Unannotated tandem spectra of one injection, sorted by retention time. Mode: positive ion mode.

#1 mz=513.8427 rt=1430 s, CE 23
56.8919 17
75.9198 18
182.7795 18
202.0782 100
203.0839 19
380.7167 19

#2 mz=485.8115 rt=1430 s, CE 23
53.0139 15
97.0316 19
202.0778 100
228.9721 25
248.8079 16
312.9258 16
365.2784 15
473.7471 16
474.8876 17

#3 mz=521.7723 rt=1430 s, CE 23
60.0201 15
72.0082 15
81.9913 15
202.0778 100
203.0837 16
225.2503 19
277.0400 17
352.1979 17
458.7560 18

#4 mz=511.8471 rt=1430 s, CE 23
115.0029 19
130.0515 16
168.8262 15
202.0782 100
405.8957 18

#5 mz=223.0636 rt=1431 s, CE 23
105.0768 17
157.0569 17
223.0636 100

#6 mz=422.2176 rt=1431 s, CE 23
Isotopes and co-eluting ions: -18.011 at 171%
54.4826 100
73.3461 80
74.5355 79
88.9784 95
104.1630 84
223.7189 78
226.9991 83
365.8738 82

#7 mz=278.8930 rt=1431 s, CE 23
162.7978 100
228.1284 98

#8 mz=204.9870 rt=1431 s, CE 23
84.9598 14
88.9782 17
146.8396 10
204.9868 100

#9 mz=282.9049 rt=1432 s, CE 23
51.9073 40
109.1482 44
205.1384 42
217.1117 49
228.9648 100

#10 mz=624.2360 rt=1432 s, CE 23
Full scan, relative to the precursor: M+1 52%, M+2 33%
176.1107 87
189.0785 94
196.1543 92
309.3255 98
324.6792 78
462.4987 90
535.2053 100

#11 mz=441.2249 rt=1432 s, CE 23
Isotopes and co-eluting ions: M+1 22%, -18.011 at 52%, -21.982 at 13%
64.9668 4
130.8250 3
142.9684 3
189.1503 3
318.3526 3
425.7555 3
441.2244 100

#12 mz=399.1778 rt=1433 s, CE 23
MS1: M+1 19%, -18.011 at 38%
78.9928 2
87.8935 2
171.0078 2
228.9703 3
365.2359 2
399.1774 100

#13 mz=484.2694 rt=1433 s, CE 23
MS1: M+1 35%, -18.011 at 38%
56.0458 20
71.9093 21
71.9715 24
165.9718 24
310.0911 26
354.4219 24
375.3248 27
393.2177 26
484.2761 100

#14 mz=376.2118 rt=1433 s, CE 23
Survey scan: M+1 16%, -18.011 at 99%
53.0503 85
67.0642 89
88.9785 93
97.0513 100
111.0685 85
179.9438 85
234.7644 79
326.9421 100

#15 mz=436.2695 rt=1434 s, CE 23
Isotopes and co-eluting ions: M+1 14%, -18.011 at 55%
185.1297 72
228.9601 76
228.9718 100
242.7538 76
304.0814 71
406.0215 61

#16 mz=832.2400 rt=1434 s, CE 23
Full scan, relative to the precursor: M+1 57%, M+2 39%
90.9769 10
163.1097 11
202.0893 15
221.0849 19
224.1950 8
228.9684 9
239.0949 13
281.0513 12
299.0621 19
355.0702 100
429.0899 14
503.1073 13
791.9202 8

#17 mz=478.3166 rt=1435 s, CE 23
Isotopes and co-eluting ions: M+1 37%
50.9401 80
88.9396 78
90.9594 88
142.0496 95
145.9102 83
232.2440 85
239.0325 89
460.9331 100

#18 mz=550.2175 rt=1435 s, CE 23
74.3338 84
88.3759 100
89.1376 90
90.2006 76
109.5565 77
116.0440 93
122.6615 88
127.5547 84
184.4240 91
463.9669 91

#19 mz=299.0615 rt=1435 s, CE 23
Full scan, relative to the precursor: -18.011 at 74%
69.9103 36
190.1754 36
218.8172 38
225.1279 100
228.9683 38

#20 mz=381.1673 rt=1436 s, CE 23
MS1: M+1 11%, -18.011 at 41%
54.0204 6
60.0393 6
79.9965 6
109.8437 6
153.1398 6
177.1578 7
179.9455 6
318.7921 7
381.1667 100

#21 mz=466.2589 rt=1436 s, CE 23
58.9157 100
66.9023 81
77.9771 88
82.9636 70
97.8810 87
177.8653 79
264.0316 80
292.1616 96
314.3722 94

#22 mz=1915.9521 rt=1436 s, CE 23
171.3267 22
189.6146 26
211.0359 29
211.1095 25
223.1609 30
228.9707 100
282.1288 31
312.6367 23
712.1668 26
765.6505 26
786.3319 25
1478.9386 32
1662.0503 28

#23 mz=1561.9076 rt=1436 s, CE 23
193.4856 54
202.0894 100
304.4865 49
314.3719 66
398.2620 54
432.6623 52
837.4565 59
1090.0493 52
1190.4241 69
1206.8042 56

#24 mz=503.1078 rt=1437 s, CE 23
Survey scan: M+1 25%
53.9845 21
60.9476 25
64.0695 21
77.0894 20
80.8806 30
104.8901 27
164.9153 21
202.0894 41
227.0151 22
228.9644 32
239.0954 23
281.0498 26
299.0614 100
315.3794 22
346.7186 22
415.0379 37
485.0634 22

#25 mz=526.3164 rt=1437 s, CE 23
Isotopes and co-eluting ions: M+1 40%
137.8927 94
158.8026 87
228.9658 100
297.0824 91
309.0084 80
324.2907 98
344.2444 81
411.6907 91
441.1492 98

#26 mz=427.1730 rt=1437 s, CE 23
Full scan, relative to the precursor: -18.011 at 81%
82.9437 15
104.9410 13
166.0635 14
427.1722 100

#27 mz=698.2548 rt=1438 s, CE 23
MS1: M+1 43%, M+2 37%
144.9901 61
158.1721 55
202.0895 100
239.0947 79
296.0280 65
449.0644 61
505.8849 64
588.7249 63
638.3610 56
690.3206 60

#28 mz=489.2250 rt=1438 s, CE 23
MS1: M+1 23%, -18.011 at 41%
215.0376 6
230.0816 6
284.9558 5
474.7386 6
489.2248 100

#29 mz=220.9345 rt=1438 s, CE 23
50.9581 16
90.9767 100
165.0547 21
193.1222 25

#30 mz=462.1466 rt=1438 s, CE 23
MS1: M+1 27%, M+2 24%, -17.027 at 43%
61.0380 94
70.9787 88
223.1570 79
397.4578 95
437.4421 100

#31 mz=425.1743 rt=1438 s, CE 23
114.9697 32
116.1590 35
180.8474 33
188.7825 39
425.1752 100

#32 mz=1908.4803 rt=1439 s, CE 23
228.9662 100
230.2558 73
241.7843 73
304.4393 73
363.5815 67
567.6541 77
737.7550 65
746.5157 73
981.6205 71
1161.9185 74

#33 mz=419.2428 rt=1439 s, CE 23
71.8898 55
101.9709 52
202.0894 100
206.9247 56
385.7851 52

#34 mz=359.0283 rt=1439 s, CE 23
50.3441 79
52.3107 80
59.4483 85
61.3845 79
66.5210 91
72.4649 83
81.1194 79
120.7320 84
144.4149 85
161.9299 91
283.6771 100

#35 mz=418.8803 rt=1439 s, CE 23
130.0510 98
155.8972 98
320.0475 100
363.1627 92

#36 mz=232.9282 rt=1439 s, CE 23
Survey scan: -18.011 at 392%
99.1087 88
228.9649 100

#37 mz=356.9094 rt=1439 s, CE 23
181.8431 100
217.0174 92
224.1835 89
262.9870 95

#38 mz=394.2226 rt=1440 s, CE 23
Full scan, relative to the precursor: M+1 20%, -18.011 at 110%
50.2930 49
54.4297 55
60.8502 50
64.8556 53
72.6259 51
86.6154 53
98.2943 62
101.2485 52
110.3888 50
139.6783 50
176.8717 53
184.5236 56
201.7431 57
202.0897 100
243.3342 56

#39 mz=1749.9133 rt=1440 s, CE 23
202.0893 28
228.9660 100
288.7123 17
442.8346 17
506.4612 19
624.1591 23
892.3439 18
1037.1776 18
1163.5255 22
1563.3776 19
1736.5884 18

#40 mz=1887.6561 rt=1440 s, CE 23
156.5346 52
174.5775 56
202.0893 100
271.8047 56
700.8920 57
835.9227 67
945.9907 62
1046.0735 61
1710.6281 66

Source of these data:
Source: Homo sapiens
MS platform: Thermo Orbitrap Exploris 240
Study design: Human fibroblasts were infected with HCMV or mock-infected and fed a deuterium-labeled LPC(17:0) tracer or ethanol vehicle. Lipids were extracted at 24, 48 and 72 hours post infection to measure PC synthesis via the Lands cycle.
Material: cultured fibroblast cells
Time: 24 hours post infection
Treatment: HCMV infection (TB40/E-GFP)
Strain: HFF-hTERT fibroblasts
Project: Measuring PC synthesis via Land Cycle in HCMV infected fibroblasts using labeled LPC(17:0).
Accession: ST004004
